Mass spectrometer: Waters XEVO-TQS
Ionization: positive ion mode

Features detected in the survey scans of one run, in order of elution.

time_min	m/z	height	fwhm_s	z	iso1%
8.70	140.393	2.9e6	44	-	-
8.70	227.014	2.7e6	41	-	-
8.70	262.736	2.7e6	19	-	-
8.70	361.130	2.5e6	133	-	-
8.70	217.027	2.4e6	16	-	-
8.70	344.422	2.3e6	16	-	-
8.70	358.953	2.3e6	41	-	-
8.70	185.849	2.2e6	57	-	-
8.70	305.116	2.2e6	32	-	-
8.70	226.886	2.2e6	19	-	-
8.70	359.146	2.0e6	28	-	-
8.75	179.382	3.3e6	54	-	-
8.75	333.475	3.0e6	168	-	-
8.75	304.796	1.9e6	22	-	-
8.75	206.463	1.3e6	70	-	-
8.81	304.860	1.9e6	32	-	-
8.86	161.841	3.8e6	60	-	-
8.86	360.874	2.6e6	146	-	-
8.86	166.578	1.7e6	38	-	-
8.86	201.022	1.4e6	38	-	-
8.91	119.009	1.9e6	19	-	-
8.91	183.672	1.6e6	32	-	-
8.91	336.996	1.3e6	38	-	-
8.91	165.362	1.1e6	19	-	-
8.96	360.746	2.4e6	79	-	-
8.96	361.258	2.2e6	16	-	-
8.96	361.450	2.0e6	44	-	-
8.96	348.903	1.9e6	76	-	-
8.96	222.788	1.4e6	16	-	-
8.96	142.058	1.2e6	25	-	-
8.96	390.961	1.1e6	28	-	-
9.02	359.786	2.5e6	38	-	-
9.02	119.073	2.4e6	28	-	-
9.02	333.667	2.4e6	25	-	-
9.02	165.298	2.2e6	22	-	-
9.02	305.180	2.2e6	234	-	-
9.02	333.603	2.1e6	35	-	-
9.02	139.497	1.8e6	85	-	-
9.02	208.064	1.5e6	25	-	-
9.07	223.237	1.4e6	28	-	-
